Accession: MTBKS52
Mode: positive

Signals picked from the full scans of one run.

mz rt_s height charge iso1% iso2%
165.983 531 1.0e1 - - -
101.064 531 7.8e0 - - -
100.509 532 2.7e1 - - -
111.518 532 2.2e1 - - -
184.986 534 4.2e1 - - -
159.963 535 3.2e1 - - -
113.022 535 1.6e1 - - -
115.960 536 1.0e1 - - -
185.987 536 9.1e0 - - -
154.995 536 2.9e1 - - -
149.975 537 7.2e0 - - -
112.018 537 8.9e1 - - -
114.976 537 6.2e0 - - -
137.984 537 5.1e0 - - -
100.011 538 1.0e1 - - -
145.923 538 1.0e1 - - -
182.978 539 3.7e1 - - -
201.002 539 1.7e1 - - -
143.055 540 5.0e0 - - -
124.954 541 6.1e0 - - -
111.521 542 2.8e1 - - -
129.047 542 1.0e1 - - -
100.512 542 3.0e1 - - -
154.989 543 3.3e1 - - -
254.897 543 4.1e0 - - -
105.071 544 2.7e1 - - -
121.068 544 2.7e1 - - -
796.329 545 2.4e1 - - -
139.024 545 1.2e1 - - -
149.955 545 1.3e1 - - -
487.069 546 1.3e1 - - -
102.035 546 8.1e0 - - -
148.982 546 6.4e0 - - -
172.988 546 1.8e1 - - -
112.965 546 1.0e1 - - -
488.100 546 7.8e0 - - -
410.177 547 7.5e1 - - -
117.937 547 6.1e0 - - -
100.508 548 2.0e1 - - -
274.881 548 7.5e0 - - -
114.976 548 1.0e1 - - -
239.908 548 5.1e0 - - -
101.074 549 1.7e1 - - -
115.965 549 1.7e1 - - -
127.971 549 4.7e0 - - -
172.002 549 3.2e1 - - -
267.124 549 2.8e1 - - -
100.013 549 8.1e0 - - -
489.264 549 8.1e0 - - -
419.222 550 4.8e1 - - -
393.292 551 3.2e0 - - -
184.982 551 4.5e1 - - -
142.984 551 1.0e1 - - -
377.175 551 8.9e0 - - -
114.021 551 6.1e0 - - -
262.873 551 5.1e0 - - -
171.993 552 3.2e1 - - -
154.994 552 2.8e1 - - -
420.211 552 1.0e1 - - -
201.022 553 1.4e1 - - -
115.983 553 6.1e0 - - -
128.954 553 5.7e1 - - -
141.961 555 6.7e1 - - -
139.018 555 1.0e1 - - -
144.975 556 6.1e0 - - -
110.020 556 6.2e1 - - -
111.521 556 3.0e1 - - -
143.048 556 5.8e0 - - -
100.511 557 3.3e1 - - -
183.959 557 5.1e0 - - -
115.966 558 1.0e1 - - -
140.950 558 5.1e0 - - -
274.846 559 6.1e0 - - -
172.979 559 1.9e1 - - -
143.956 560 1.8e1 - - -
141.023 560 5.6e0 - - -
154.984 560 2.9e1 - - -
182.982 561 3.9e1 - - -
156.985 561 2.3e1 - - -
284.910 561 8.1e0 - - -
139.023 562 2.2e1 - - -
102.023 562 1.1e1 - - -
124.970 562 6.1e0 - - -
387.172 562 6.1e0 - - -
184.992 563 5.4e1 - - -
101.508 563 6.1e0 - - -
148.962 563 5.1e0 - - -
128.949 563 3.3e1 - - -
100.017 563 6.8e0 - - -
204.960 563 5.1e0 - - -
110.954 563 3.0e0 - - -
286.870 564 1.1e1 - - -
129.038 564 8.1e0 - - -
111.980 564 1.6e1 - - -
112.517 565 1.7e1 - - -
100.509 565 3.6e1 - - -
142.964 565 1.3e1 - - -
160.979 566 8.1e0 - - -
113.012 567 1.9e1 - - -
142.994 567 8.3e0 - - -
174.960 567 6.1e0 - - -
199.993 568 1.5e1 - - -
114.971 568 1.1e1 - - -
110.517 568 1.0e1 - - -
145.981 568 9.1e0 - - -
101.081 568 1.1e1 - - -
204.951 569 4.1e0 - - -
151.956 569 4.1e0 - - -
172.983 569 3.0e1 - - -
144.992 569 1.1e1 - - -
158.003 570 2.4e1 - - -
112.963 570 1.4e1 - - -
185.989 570 7.4e0 - - -
117.966 570 7.1e0 - - -
149.961 571 1.8e1 - - -
100.002 571 5.1e0 - - -
258.886 572 2.5e1 - - -
143.957 572 2.5e1 - - -
119.053 572 8.9e0 - - -
143.988 572 7.6e0 - - -
139.990 573 2.4e1 - - -
236.941 573 1.8e1 - - -
113.016 573 1.9e1 - - -
140.993 574 1.7e1 - - -
102.029 577 1.3e1 - - -
141.960 577 6.1e1 - - -
199.988 577 1.7e1 - - -
103.962 577 4.1e0 - - -
112.513 578 1.5e1 - - -
102.504 578 3.0e0 - - -
155.971 579 6.1e0 - - -
110.022 579 6.1e1 - - -
131.967 579 1.2e1 - - -
139.993 580 2.6e1 - - -
141.965 581 7.3e1 - - -
188.967 581 6.1e0 - - -
109.521 581 6.1e0 - - -
128.956 582 3.9e1 - - -
149.978 583 1.1e1 - - -
151.957 583 6.8e0 - - -
282.920 583 1.4e1 - - -
111.523 584 3.4e1 - - -
110.018 584 5.7e1 - - -
101.007 584 6.1e0 - - -
112.514 585 1.5e1 - - -
223.994 585 1.4e1 - - -
188.993 585 4.1e0 - - -
184.984 586 5.2e1 - - -
100.016 586 6.2e0 - - -
119.049 586 4.6e0 - - -
139.021 587 1.1e1 - - -
140.996 588 1.8e1 - - -
115.965 588 1.1e1 - - -
125.958 588 4.7e0 - - -
124.955 589 5.5e0 - - -
149.956 590 1.6e1 - - -
110.519 590 7.1e0 - - -
131.968 590 6.0e0 - - -
143.963 590 3.1e1 - - -
110.022 591 6.2e1 - - -
154.991 591 2.8e1 - - -
114.964 591 7.9e0 - - -
241.884 592 3.9e1 - - -
251.905 592 4.1e0 - - -
139.030 592 1.4e1 - - -
128.954 593 4.3e1 - - -
156.973 593 2.8e1 - - -
100.025 593 6.5e0 - - -
102.031 593 1.4e1 - - -
153.970 594 1.7e1 - - -
101.499 594 4.1e0 - - -
112.517 595 2.1e1 - - -
182.978 596 3.6e1 - - -
100.508 596 3.0e1 - - -
306.902 596 9.1e0 - - -
154.984 596 2.9e1 - - -
143.047 597 8.1e0 - - -
158.004 598 3.4e1 - - -
115.961 598 1.0e1 - - -
109.517 601 5.1e0 - - -
143.962 601 2.2e1 - - -
110.022 602 5.4e1 - - -
112.517 602 1.8e1 - - -
101.035 602 6.2e0 - - -
119.050 602 5.1e0 - - -
275.884 603 6.1e0 - - -
109.012 603 6.1e0 - - -
241.887 603 3.5e1 - - -
140.982 603 2.1e1 - - -
110.019 604 6.6e1 - - -
141.961 604 6.9e1 - - -
347.299 604 5.1e0 - - -
102.089 605 8.7e0 - - -
101.041 605 5.2e0 - - -
139.992 605 1.9e1 - - -
147.962 605 1.5e1 - - -
100.509 606 4.5e1 - - -
113.016 606 1.8e1 - - -
145.949 606 1.6e1 - - -
117.949 606 9.1e0 - - -
